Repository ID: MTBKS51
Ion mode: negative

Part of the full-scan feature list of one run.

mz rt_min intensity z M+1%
405.268 13.52 2.8e1 1 33
199.846 13.53 2.5e1 - -
206.967 13.55 9.1e0 - -
742.455 13.56 1.3e1 - -
127.871 13.56 9.3e0 - -
208.820 13.56 9.1e0 - -
210.818 13.56 8.1e0 - -
406.250 13.56 5.1e0 - -
205.839 13.56 5.5e0 - -
134.894 13.58 3.4e1 - -
168.830 13.58 2.1e1 - -
160.836 13.58 1.4e1 - -
162.827 13.58 6.1e0 - -
128.926 13.58 6.1e0 - -
168.835 13.59 2.5e1 - -
129.920 13.59 4.1e0 - -
200.851 13.60 1.4e1 - -
518.951 13.60 4.1e0 - -
249.150 13.60 3.0e0 - -
201.855 13.61 6.1e0 - -
135.897 13.61 6.1e0 - -
236.821 13.62 5.1e0 - -
118.925 13.63 1.3e1 - -
112.984 13.64 1.2e1 - -
197.804 13.65 2.0e1 - -
114.935 13.65 1.6e1 - -
101.926 13.65 1.0e1 - -
172.828 13.66 3.2e1 - -
263.164 13.66 8.9e0 - -
272.783 13.66 7.1e0 - -
161.860 13.67 1.0e1 - -
135.892 13.67 5.1e0 - -
199.848 13.67 2.7e1 - -
125.923 13.67 2.3e1 - -
199.801 13.67 1.2e1 - -
178.977 13.68 5.1e0 - -
216.854 13.69 1.7e1 - -
183.015 13.69 9.1e0 - -
815.484 13.70 2.9e1 - -
311.170 13.71 1.2e1 - -
123.902 13.71 7.1e0 - -
170.835 13.72 3.5e1 - -
136.885 13.72 2.0e1 - -
300.864 13.72 1.2e1 - -
263.169 13.72 7.1e0 - -
485.279 13.73 3.7e1 - -
199.852 13.73 2.9e1 - -
293.172 13.73 1.6e1 - -
265.152 13.73 6.7e0 - -
174.864 13.74 1.5e1 - -
127.866 13.74 8.8e0 - -
157.925 13.74 4.1e0 - -
117.925 13.75 3.6e1 - -
208.822 13.75 1.5e1 - -
102.936 13.76 1.7e1 - -
113.925 13.77 1.1e1 - -
743.455 13.77 9.1e0 - -
159.868 13.77 6.9e0 - -
162.837 13.78 1.0e1 - -
125.927 13.78 1.6e1 - -
216.848 13.78 1.5e1 - -
184.862 13.80 5.3e0 - -
163.868 13.80 5.1e0 - -
485.273 13.81 3.6e1 1 33
742.456 13.81 1.4e1 - -
707.463 13.81 1.3e1 - -
197.851 13.81 8.9e0 - -
217.880 13.82 4.6e0 - -
199.852 13.83 2.1e1 - -
183.014 13.83 9.5e0 - -
241.795 13.83 5.1e0 - -
815.491 13.84 2.7e1 - -
118.012 13.84 3.0e0 - -
485.269 13.85 3.9e1 - -
159.870 13.85 7.9e0 - -
125.927 13.86 2.3e1 - -
136.894 13.86 1.9e1 - -
114.933 13.86 1.7e1 - -
137.006 13.87 2.6e1 - -
165.856 13.87 6.1e0 - -
263.158 13.89 1.0e1 - -
162.841 13.89 9.1e0 - -
180.863 13.89 8.2e0 - -
174.860 13.89 1.7e1 - -
197.811 13.89 1.6e1 - -
128.927 13.89 8.1e0 - -
197.859 13.89 7.1e0 - -
283.768 13.89 3.0e0 - -
174.826 13.90 1.4e1 - -
118.901 13.91 8.8e0 - -
486.263 13.93 1.0e1 - -
113.928 13.93 8.1e0 - -
199.850 13.94 2.9e1 - -
144.918 13.94 1.4e1 - -
339.199 13.94 1.1e1 - -
199.792 13.94 5.8e0 - -
485.280 13.95 3.1e1 - -
200.844 13.95 1.4e1 - -
162.833 13.95 8.1e0 - -
136.885 13.96 1.9e1 - -
144.923 13.96 1.8e1 - -
195.807 13.96 1.4e1 - -
135.898 13.96 5.6e0 - -
208.822 13.97 1.2e1 - -
113.936 13.97 6.1e0 - -
187.848 13.97 5.1e0 - -
163.866 13.98 7.1e0 - -
158.931 13.99 1.0e1 - -
123.898 13.99 6.1e0 - -
264.163 13.99 5.1e0 - -
168.836 14.00 2.9e1 - -
815.467 14.00 2.8e1 - -
197.851 14.00 1.1e1 - -
741.449 14.00 2.8e1 - -
159.878 14.00 7.6e0 - -
457.785 14.01 6.1e0 - -
117.926 14.02 3.6e1 - -
161.866 14.02 1.3e1 - -
816.466 14.03 1.5e1 - -
118.892 14.03 1.0e1 - -
714.184 14.03 9.4e0 - -
153.870 14.03 4.1e0 - -
597.664 14.03 3.0e0 - -
172.827 14.04 3.3e1 - -
765.501 14.04 4.1e0 - -
132.865 14.05 4.1e0 - -
132.893 14.05 6.1e0 - -
176.829 14.06 6.1e0 - -
815.489 14.07 3.3e1 - -
101.919 14.07 5.8e0 - -
742.465 14.08 1.5e1 - -
153.870 14.08 5.1e0 - -
707.432 14.09 1.5e1 - -
465.314 14.09 1.1e1 - -
831.512 14.09 9.1e0 - -
270.863 14.09 7.1e0 - -
308.751 14.10 5.1e0 - -
593.169 14.10 4.1e0 - -
816.505 14.11 1.9e1 - -
713.166 14.11 1.1e1 - -
125.871 14.11 9.1e0 - -
118.898 14.11 6.9e0 - -
300.877 14.11 5.1e0 - -
144.919 14.11 2.0e1 - -
163.853 14.11 7.2e0 - -
683.475 14.11 6.1e0 - -
741.467 14.12 2.7e1 - -
200.855 14.12 1.9e1 - -
168.832 14.12 1.9e1 - -
162.846 14.12 9.0e0 - -
715.167 14.12 4.1e0 - -
112.986 14.13 1.3e1 - -
381.228 14.13 4.1e0 - -
421.219 14.14 1.2e1 - -
128.932 14.14 6.1e0 - -
120.894 14.14 3.5e0 - -
197.814 14.15 8.1e0 - -
815.476 14.16 3.3e1 - -
172.828 14.16 3.2e1 - -
114.932 14.17 1.6e1 - -
219.849 14.17 4.1e0 - -
117.923 14.18 3.7e1 - -
136.886 14.19 2.4e1 - -
300.868 14.20 8.1e0 - -
174.832 14.22 2.4e1 - -
112.985 14.22 1.6e1 - -
707.452 14.22 1.5e1 - -
741.447 14.22 3.0e1 - -
199.843 14.22 2.7e1 - -
683.454 14.22 1.1e1 - -
815.486 14.23 3.3e1 - -
118.928 14.23 1.5e1 - -
176.858 14.23 1.2e1 - -
197.805 14.23 1.0e1 - -
114.936 14.24 1.9e1 - -
199.797 14.26 1.1e1 - -
421.221 14.27 1.2e1 - -
709.507 14.27 1.0e1 - -
199.848 14.28 3.5e1 - -
123.900 14.28 1.0e1 - -
144.921 14.29 2.0e1 - -
707.438 14.30 1.4e1 - -
118.923 14.30 1.1e1 - -
200.860 14.31 1.8e1 - -
344.861 14.32 6.1e0 - -
144.918 14.33 2.1e1 - -
180.855 14.33 9.4e0 - -
405.262 14.33 3.9e1 - -
170.835 14.34 2.6e1 - -
176.831 14.35 5.1e0 - -
216.850 14.36 2.1e1 - -
102.938 14.36 1.7e1 - -
162.835 14.36 9.1e0 - -
708.461 14.36 8.1e0 - -
817.523 14.37 1.1e1 - -
325.182 14.38 3.8e1 - -
200.851 14.38 2.1e1 - -
135.893 14.38 9.3e0 - -
170.831 14.38 2.9e1 - -
168.836 14.39 2.2e1 - -
